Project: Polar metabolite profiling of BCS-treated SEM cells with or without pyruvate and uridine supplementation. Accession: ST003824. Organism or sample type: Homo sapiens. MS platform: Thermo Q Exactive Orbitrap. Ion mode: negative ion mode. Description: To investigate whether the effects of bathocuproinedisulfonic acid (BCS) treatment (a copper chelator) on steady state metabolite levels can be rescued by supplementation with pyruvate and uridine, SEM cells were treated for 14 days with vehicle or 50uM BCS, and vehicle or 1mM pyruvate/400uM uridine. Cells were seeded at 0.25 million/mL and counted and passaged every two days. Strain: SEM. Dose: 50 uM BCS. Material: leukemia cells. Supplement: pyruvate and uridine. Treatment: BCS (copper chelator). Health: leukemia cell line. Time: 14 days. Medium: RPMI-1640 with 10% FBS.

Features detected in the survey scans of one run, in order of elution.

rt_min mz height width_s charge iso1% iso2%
11.91 452.082 7.2e4 10 - - -
11.91 213.149 6.8e4 23 - - -
11.91 208.937 6.7e4 9 - - -
11.93 143.108 1.0e6 21 - - -
11.93 409.043 7.2e5 14 1 16 -
11.93 108.004 2.6e5 40 - - -
11.93 204.999 1.7e5 17 - - -
11.93 391.982 9.3e4 27 - - -
11.93 97.029 6.9e4 9 - - -
11.93 221.082 5.7e4 21 - - -
11.95 317.936 6.2e4 9 - - -
11.96 115.076 9.7e5 44 - - -
11.96 391.032 4.2e5 12 - - -
11.96 87.045 3.9e5 456 - - -
11.96 216.909 2.3e5 9 - - -
11.96 136.994 1.1e5 49 - - -
11.96 261.072 9.8e4 9 - - -
11.96 155.071 8.3e4 69 - - -
11.96 247.057 6.3e4 7 - - -
11.96 328.979 5.9e4 6 - - -
11.96 167.038 5.9e4 37 - - -
11.98 408.046 1.7e5 14 - - -
11.98 194.928 4.1e5 8 - - -
11.98 186.004 3.8e5 12 - - -
11.98 138.971 2.3e5 9 - - -
11.98 272.992 1.8e5 8 - - -
11.98 118.942 1.6e5 12 - - -
11.98 272.041 1.4e5 9 1 14 -
11.98 390.036 1.1e5 13 - - -
11.98 492.931 9.3e4 6 - - -
11.98 174.937 9.0e4 9 - - -
12.00 252.915 6.3e4 6 - - -
12.01 108.004 2.6e5 8 - - -
12.01 142.014 1.7e5 14 - - -
12.01 198.063 1.1e5 6 - - -
12.01 602.912 9.9e4 9 - - -
12.01 98.956 7.1e4 11 - - -
12.01 322.078 5.9e4 13 - - -
12.03 602.905 1.3e5 10 1 22 20
12.03 504.929 1.1e6 14 1 22 14
12.03 442.017 4.1e5 13 1 13 -
12.03 112.988 4.0e5 8 - - -
12.03 463.003 2.7e5 6 1 15 -
12.03 252.462 1.2e5 10 - - -
12.03 319.989 8.6e4 7 - - -
12.03 520.908 6.8e4 13 - - -
12.03 111.045 6.3e4 23 - - -
12.03 252.960 6.2e4 11 - - -
12.03 173.045 5.9e4 25 - - -
12.06 216.015 1.5e6 14 1 9 -
12.06 129.019 1.2e6 8 - - -
12.06 124.016 1.1e6 12 - - -
12.06 365.036 7.1e5 12 1 17 -
12.06 123.009 6.2e5 12 - - -
12.06 125.024 5.4e5 11 - - -
12.06 402.995 3.1e5 15 - - -
12.06 381.048 2.1e5 11 - - -
12.06 363.037 1.5e5 15 - - -
12.06 293.051 1.3e5 11 1 14 -
12.06 397.966 1.1e5 10 - - -
12.06 90.971 9.6e4 77 - - -
12.06 493.945 8.7e4 11 2 44 -
12.06 199.007 8.4e4 18 - - -
12.06 78.959 6.9e4 8 - - -
12.08 526.912 7.5e4 13 1 31 -
12.09 251.961 5.2e5 13 - - -
12.09 375.038 7.7e4 13 1 10 -
12.09 392.903 6.6e4 15 - - -
12.09 124.022 6.0e4 9 - - -
12.11 415.955 2.4e5 13 1 8 -
12.11 450.948 5.8e4 11 1 29 -
12.14 111.009 1.3e6 37 1 5 -
12.14 372.971 3.5e5 11 1 15 7
12.14 294.993 2.6e5 11 1 6 -
12.14 351.057 2.2e5 9 1 22 -
12.14 212.989 1.1e5 12 - - -
12.14 229.976 7.9e4 23 - - -
12.14 97.029 5.7e4 9 - - -
12.16 437.924 7.8e4 12 - - -
12.16 293.997 7.5e4 12 - - -
12.16 207.015 2.9e5 12 - - -
12.16 198.058 2.5e5 6 - - -
12.16 290.967 1.5e5 9 - - -
12.16 371.974 9.8e4 9 - - -
12.16 153.092 7.2e4 51 - - -
12.16 294.179 7.0e4 28 - - -
12.16 172.142 6.4e4 11 - - -
12.16 78.959 6.1e4 6 - - -
12.19 163.025 2.1e5 12 - - -
12.19 161.036 9.8e4 15 - - -
12.19 153.945 8.8e4 9 - - -
12.19 277.056 8.3e4 11 - - -
12.19 233.030 5.9e4 18 - - -
12.21 197.994 8.3e5 6 - - -
12.21 126.986 6.6e4 6 - - -
12.21 258.921 6.6e4 12 - - -
12.21 138.014 6.5e4 11 - - -
12.21 240.871 6.5e4 8 - - -
12.21 239.129 5.9e4 5 - - -
12.24 338.989 3.4e5 13 1 15 -
12.24 241.217 1.5e5 131 - - -
12.24 152.035 8.3e4 6 - - -
12.24 462.994 5.8e4 5 - - -
12.26 153.990 5.9e5 8 - - -
12.26 396.001 1.6e5 13 - - -
12.26 205.160 1.4e5 83 - - -
12.26 234.158 7.0e4 12 - - -
12.26 227.129 6.7e4 5 - - -
12.26 253.944 6.7e4 6 - - -
12.29 418.962 9.1e5 15 1 20 14
12.29 197.974 9.0e5 9 - - -
12.29 219.968 5.4e5 23 - - -
12.29 197.966 3.5e5 12 - - -
12.29 458.902 2.8e5 31 - - -
12.29 251.469 2.3e5 18 2 41 -
12.29 440.945 1.8e5 5 - - -
12.29 333.046 1.7e5 15 - - -
12.29 639.940 1.6e5 11 - - -
12.29 205.035 1.3e5 8 - - -
12.29 235.942 1.1e5 9 - - -
12.29 538.855 1.0e5 5 - - -
12.29 299.044 1.0e5 5 - - -
12.29 537.855 9.2e4 5 - - -
12.29 100.986 8.5e4 38 - - -
12.29 289.029 6.7e4 5 - - -
12.29 409.075 6.5e4 5 - - -
12.32 136.994 7.3e5 18 - - -
12.32 154.003 5.9e5 17 - - -
12.32 135.986 5.6e5 17 - - -
12.32 154.002 4.7e5 15 - - -
12.32 139.994 4.0e5 15 - - -
12.32 107.991 3.6e5 15 - - -
12.32 167.989 3.2e5 15 - - -
12.32 154.047 2.7e5 14 - - -
12.32 98.967 1.3e5 37 - - -
12.32 94.995 1.3e5 6 - - -
12.32 229.976 1.3e5 5 - - -
12.34 268.991 9.8e4 8 - - -
12.34 481.977 8.6e5 17 - - -
12.34 138.986 5.5e5 15 - - -
12.34 168.984 5.1e5 17 - - -
12.34 197.907 4.0e5 5 - - -
12.34 604.070 2.2e5 9 - - -
12.34 98.490 1.9e5 8 - - -
12.34 702.944 1.9e5 8 - - -
12.34 92.022 1.3e5 330 - - -
12.34 275.964 1.2e5 11 - - -
12.34 617.946 7.8e4 6 - - -
12.34 317.935 7.0e4 6 - - -
12.37 197.912 1.3e6 14 - - -
12.37 223.028 2.9e5 302 - - -
12.37 153.945 2.5e5 12 - - -
12.37 152.997 2.1e5 15 - - -
12.37 96.004 1.7e5 12 - - -
12.37 250.144 1.1e5 5 - - -
12.37 111.994 1.0e5 6 - - -
12.37 402.011 9.7e4 16 - - -
12.37 372.067 6.4e4 5 - - -
12.37 317.946 6.1e4 8 - - -
12.39 198.059 1.2e6 14 - - -
12.39 247.009 3.9e5 8 - - -
12.39 143.071 2.4e5 326 - - -
12.39 381.048 2.1e5 11 1 28 -
12.39 154.985 2.0e5 15 - - -
12.39 235.170 1.9e5 5 - - -
12.39 503.946 1.8e5 16 - - -
12.39 113.024 1.5e5 119 - - -
12.39 169.087 1.4e5 323 - - -
12.39 137.036 1.2e5 324 - - -
12.39 482.979 1.1e5 9 - - -
12.39 359.025 1.1e5 6 - - -
12.39 288.917 1.1e5 16 - - -
12.39 366.970 1.0e5 5 - - -
12.39 392.047 1.0e5 5 - - -
12.39 633.923 9.2e4 5 - - -
12.39 228.014 8.9e4 5 - - -
12.39 245.039 7.3e4 5 - - -
12.39 393.048 6.5e4 5 - - -
12.39 429.033 6.2e4 5 - - -
12.42 80.965 6.7e5 210 - - -
12.42 460.900 2.0e5 5 - - -
12.42 125.007 1.6e5 15 - - -
12.42 154.050 1.3e5 11 - - -
12.42 157.051 1.2e5 323 - - -
12.42 227.021 8.0e4 6 - - -
12.42 566.081 7.9e4 12 - - -
12.42 236.997 7.2e4 9 - - -
12.42 227.093 7.0e4 5 - - -
12.42 500.972 6.8e4 21 - - -
12.44 156.996 2.4e5 18 - - -
12.44 152.035 8.5e4 326 - - -
12.44 229.145 7.6e4 5 - - -
12.44 220.972 7.2e4 5 - - -
12.44 253.144 5.8e4 6 - - -
12.47 112.988 3.0e5 26 - - -
12.47 182.009 1.4e5 29 - - -
12.47 127.040 9.8e4 166 - - -
12.47 223.134 5.7e4 5 - - -
12.49 354.961 6.6e4 9 - - -
12.49 143.108 9.7e5 29 - - -
